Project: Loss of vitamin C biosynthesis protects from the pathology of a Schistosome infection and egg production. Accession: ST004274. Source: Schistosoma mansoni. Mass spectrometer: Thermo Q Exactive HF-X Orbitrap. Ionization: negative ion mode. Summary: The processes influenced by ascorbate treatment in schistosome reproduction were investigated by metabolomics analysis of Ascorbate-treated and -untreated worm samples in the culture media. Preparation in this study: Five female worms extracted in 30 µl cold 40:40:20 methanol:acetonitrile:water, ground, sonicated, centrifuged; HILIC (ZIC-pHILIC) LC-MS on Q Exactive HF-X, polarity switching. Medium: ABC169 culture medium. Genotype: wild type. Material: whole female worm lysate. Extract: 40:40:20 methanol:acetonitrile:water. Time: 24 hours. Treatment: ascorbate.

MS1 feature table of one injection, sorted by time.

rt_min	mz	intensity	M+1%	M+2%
1.11	250.153	2.3e6	-	-
1.11	309.153	2.1e6	-	-
1.11	445.187	2.1e6	-	-
1.11	341.306	2.1e6	-	-
1.11	489.277	1.8e6	-	-
1.11	416.022	1.7e6	-	-
1.11	308.268	1.7e6	-	-
1.11	111.082	1.2e6	-	-
1.11	299.946	1.2e6	-	-
1.11	250.145	1.2e6	-	-
1.13	240.059	2.1e6	-	-
1.13	314.168	1.8e6	-	-
1.13	409.405	1.7e6	-	-
1.13	298.283	1.3e6	-	-
1.15	792.555	2.3e6	50	-
1.15	283.277	2.1e6	-	-
1.15	267.197	1.7e6	-	-
1.15	764.524	1.5e6	-	-
1.15	225.025	1.5e6	-	-
1.15	790.539	1.5e6	-	-
1.15	325.076	1.4e6	-	-
1.15	321.244	1.3e6	-	-
1.15	77.887	1.1e6	-	-
1.15	77.830	1.0e6	-	-
1.15	293.212	9.8e5	-	-
1.16	287.223	2.1e6	-	-
1.16	325.239	2.0e6	-	-
1.16	237.223	1.8e6	-	-
1.16	857.518	1.6e6	-	-
1.16	283.155	1.6e6	-	-
1.16	258.216	1.5e6	-	-
1.16	300.492	1.5e6	-	-
1.16	193.087	1.5e6	-	-
1.16	205.105	1.0e6	-	-
1.18	309.171	2.2e6	-	-
1.18	251.129	2.2e6	-	-
1.18	245.140	2.2e6	-	-
1.18	285.244	1.9e6	-	-
1.18	297.207	1.9e6	-	-
1.18	257.176	1.6e6	-	-
1.18	235.134	1.6e6	-	-
1.18	225.113	1.4e6	-	-
1.18	273.134	1.2e6	-	-
1.20	181.160	2.0e6	-	-
1.20	166.040	2.0e6	-	-
1.20	269.176	1.9e6	-	-
1.20	299.223	1.5e6	-	-
1.20	335.223	1.1e6	-	-
1.22	421.281	1.7e6	-	-
1.22	237.150	1.5e6	-	-
1.22	811.532	1.4e6	-	-
1.24	225.429	2.0e6	-	-
1.24	87.009	1.7e6	-	-
1.24	241.108	1.7e6	-	-
1.24	252.161	1.4e6	-	-
1.24	301.166	1.2e6	-	-
1.24	231.160	1.2e6	-	-
1.24	259.155	1.2e6	-	-
1.24	285.171	1.1e6	-	-
1.24	265.181	1.0e6	-	-
1.24	327.218	1.0e6	-	-
1.24	111.045	6.6e5	-	-
1.26	257.140	2.2e6	-	-
1.26	179.071	1.8e6	-	-
1.26	834.528	1.5e6	-	-
1.26	299.186	1.2e6	-	-
1.26	818.592	1.1e6	-	-
1.26	73.029	9.7e5	-	-
1.26	287.186	9.6e5	-	-
1.26	165.092	8.2e5	-	-
1.26	75.009	6.1e5	-	-
1.28	191.108	2.1e6	-	-
1.28	327.254	2.0e6	-	-
1.28	528.309	1.3e6	-	-
1.28	237.113	1.2e6	-	-
1.28	217.145	9.7e5	-	-
1.28	194.082	9.6e5	-	-
1.28	211.098	8.9e5	-	-
1.28	195.103	8.6e5	-	-
1.28	259.119	8.5e5	-	-
1.28	165.056	5.0e5	-	-
1.30	195.066	2.0e6	-	-
1.30	153.056	1.9e6	-	-
1.30	307.112	1.7e6	-	-
1.30	452.278	1.7e6	-	-
1.30	183.103	1.5e6	-	-
1.30	213.113	1.4e6	-	-
1.30	625.336	1.4e6	-	-
1.30	229.108	1.2e6	-	-
1.30	201.077	1.1e6	-	-
1.30	167.071	1.1e6	-	-
1.30	217.108	9.9e5	-	-
1.30	153.092	9.8e5	-	-
1.30	141.056	9.1e5	-	-
1.30	197.082	8.4e5	-	-
1.30	866.592	8.3e5	-	-
1.30	139.076	8.1e5	-	-
1.30	261.135	7.1e5	-	-
1.30	213.077	5.3e5	-	-
1.32	203.129	2.0e6	-	-
